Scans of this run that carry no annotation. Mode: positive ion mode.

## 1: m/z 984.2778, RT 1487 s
> 20 %: 149.045; 299.063; 221.085; 357.069; 361.027; 225.044; 301.060; 359.029; 239.096; 300.063; 355.071; 360.030; 356.072; 281.052; 343.017; 341.019; 417.035; 223.082.

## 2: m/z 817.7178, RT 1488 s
> 20 %: 183.999; 799.782. 5–20 %: 676.740; 798.923. ≤ 5 %: 757.972; 185.071; 757.101; 781.954; 771.644; 800.831.

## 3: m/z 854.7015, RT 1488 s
> 20 %: 184.010; 713.630; 836.798. 5–20 %: 835.766; 504.364; 837.707; 795.685. ≤ 5 %: 794.784; 590.524; 818.754.

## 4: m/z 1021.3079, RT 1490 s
> 20 %: 1002.924; 1003.957. 5–20 %: 985.888; 984.985; 960.951; 962.099; 460.332; 1001.775; 978.017; 459.334; 963.935; 960.102; 976.059; 921.812; 872.072; 976.923; 867.874; 1005.030.

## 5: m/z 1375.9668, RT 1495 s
> 20 %: 1358.204; 1357.210. 5–20 %: 1316.047; 1138.078; 1243.856; 1329.355; 1359.322; 1312.289; 603.592; 841.861; 1174.953; 485.470; 992.119; 1339.514; 1187.999; 1293.808; 1289.139; 1051.080.

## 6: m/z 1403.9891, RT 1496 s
> 20 %: 1385.271; 1231.523; 1298.725; 673.267; 1367.451; 1315.327; 971.536; 1344.425; 687.757; 1361.208; 1386.607; 515.227; 1385.878; 1368.365; 1084.957; 1342.143; 1145.949; 1329.451.

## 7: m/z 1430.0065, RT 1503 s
> 20 %: 1412.252; 1411.215; 1410.228; 1321.196; 1394.326; 516.511; 1393.151; 1413.373; 1007.907; 1323.439; 1310.971; 881.149; 1371.608; 452.151; 1329.932; 1256.350; 1197.257; 1368.436.

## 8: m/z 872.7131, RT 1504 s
> 20 %: 184.013; 854.865. 5–20 %: 854.042; 812.847. ≤ 5 %: 634.537; 687.669; 784.900; 478.340.

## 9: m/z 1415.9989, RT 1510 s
> 20 %: 1397.658; 1398.591; 1395.698. 5–20 %: 1092.127; 662.428; 966.046; 617.346; 1302.130; 812.792; 1158.833; 1298.275; 962.712; 584.551; 1020.803; 1230.169; 1004.846; 1258.282; 1326.910.

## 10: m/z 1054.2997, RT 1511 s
> 20 %: 355.071; 299.063; 359.030; 221.085; 184.074; 225.044; 149.045; 281.052; 239.096; 341.020; 285.011; 415.039; 344.978. 5–20 %: 429.093; 167.056; 400.987; 418.994; 207.033.

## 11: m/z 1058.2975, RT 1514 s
> 20 %: 357.038; 355.017; 356.026; 431.156; 283.096; 281.073; 505.105; 1040.013; 430.170; 282.065; 432.075; 266.990; 507.156; 1040.998; 341.013; 429.091; 506.074; 268.935.

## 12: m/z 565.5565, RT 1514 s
> 20 %: 309.261; 291.332; 297.299; 253.189; 169.123; 183.159; 239.262; 155.073; 141.064; 547.501; 197.216. 5–20 %: 211.140; 281.334; 137.118; 307.723; 225.225; 546.520; 179.229.

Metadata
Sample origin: Homo sapiens
Acquired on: LTQ Orbitrap Velos
Preparation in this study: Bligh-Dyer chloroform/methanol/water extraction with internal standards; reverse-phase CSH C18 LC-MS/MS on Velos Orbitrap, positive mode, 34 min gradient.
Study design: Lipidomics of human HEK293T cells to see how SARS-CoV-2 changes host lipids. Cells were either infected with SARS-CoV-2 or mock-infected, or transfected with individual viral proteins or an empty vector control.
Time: 24 h
Treatment: mock infection
Strain: HEK293T-ACE2
Material: cells
Project: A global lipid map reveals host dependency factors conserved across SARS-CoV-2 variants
